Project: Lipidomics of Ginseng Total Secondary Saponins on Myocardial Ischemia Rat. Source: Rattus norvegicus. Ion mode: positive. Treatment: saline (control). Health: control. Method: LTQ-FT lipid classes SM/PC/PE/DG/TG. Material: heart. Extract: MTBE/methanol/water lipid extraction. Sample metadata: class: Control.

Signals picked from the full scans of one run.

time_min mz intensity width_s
8.60 440.373 4.8e4 8
8.60 712.195 3.9e4 14
8.60 679.511 2.6e4 40
8.60 548.371 2.4e4 4
8.60 484.400 2.1e4 9
8.60 792.595 1.4e4 37
8.60 685.234 1.0e4 13
8.62 713.248 1.5e4 16
8.68 712.245 3.0e4 10
8.68 814.577 2.8e4 11
8.68 702.496 1.1e4 15
8.70 506.324 1.0e4 6
8.73 468.309 7.8e4 9
8.75 473.264 2.3e4 6
8.76 451.282 4.4e4 7
8.76 433.271 6.6e3 6
8.83 618.361 9.7e4 8
8.83 601.334 6.7e4 7
8.83 583.324 2.0e4 7
8.83 680.514 9.9e3 32
8.83 793.598 7.5e3 23
8.84 623.316 3.6e4 8
8.84 518.324 1.9e4 6
8.86 696.537 9.9e3 18
8.86 809.622 9.9e3 28
8.88 548.296 8.6e3 6
8.89 526.314 6.0e4 6
8.94 425.214 8.1e3 17
9.00 482.324 1.3e5 4
9.00 504.306 2.2e4 6
9.00 440.373 1.3e4 6
9.00 538.387 1.0e4 8
9.09 546.353 1.9e5 7
9.09 562.327 1.6e4 7
9.10 524.371 2.4e6 7
9.12 1047.735 1.8e5 6
9.12 900.630 2.0e4 6
9.12 1069.718 1.6e4 6
9.12 886.634 1.1e4 6
9.15 524.347 2.2e4 8
9.15 524.385 1.8e4 8
9.15 524.342 1.2e4 6
9.15 524.408 1.2e4 7
9.15 524.331 1.0e4 6
9.16 1005.688 1.1e5 6
9.19 963.613 8.2e3 7
9.21 482.324 6.9e5 7
9.21 504.306 5.1e4 9
9.22 963.641 2.8e5 6
9.24 985.622 2.5e4 6
9.24 482.305 9.5e3 7
9.30 680.514 1.0e4 13
9.32 550.387 3.7e4 5
9.32 442.389 3.6e4 10
9.32 509.264 3.5e4 4
9.32 815.580 1.4e4 9
9.32 403.232 9.8e3 11
9.32 712.195 9.0e3 10
9.32 696.538 8.1e3 14
9.32 425.215 6.7e3 10
9.38 814.577 3.1e4 12
9.38 701.493 2.8e4 11
9.38 456.308 1.3e4 5
9.38 644.207 1.2e4 9
9.38 439.282 7.8e3 5
9.38 480.309 6.1e3 7
9.40 508.340 2.3e4 7
9.47 470.324 3.0e5 5
9.47 475.279 7.0e4 6
9.47 922.614 5.7e4 4
9.48 453.297 2.2e5 5
9.48 905.587 1.5e5 5
9.48 927.569 4.7e4 6
9.48 435.287 4.3e4 6
9.48 538.387 2.1e4 6
9.50 809.622 8.9e3 21
9.59 686.572 4.5e4 5
9.59 691.528 1.9e4 4
9.59 685.577 1.1e4 5
9.61 538.387 3.4e4 6
9.69 496.340 2.5e4 7
9.74 403.233 9.8e3 5
9.74 793.598 8.2e3 6
9.74 704.265 7.5e3 29
9.83 738.604 4.9e4 5
9.83 743.559 2.0e4 5
9.83 737.608 1.2e4 5
9.85 461.264 2.3e4 4
9.85 439.282 1.8e4 5
9.85 696.537 6.8e3 9
9.85 456.308 6.0e3 7
9.86 591.296 1.2e4 5
10.02 712.245 7.1e3 32
10.02 487.279 6.8e3 7
10.03 654.331 2.6e4 4
10.03 552.402 1.6e4 7
10.03 439.133 1.3e4 5
10.12 470.420 1.1e4 10
10.14 510.355 8.9e3 11
10.24 425.215 1.2e4 7
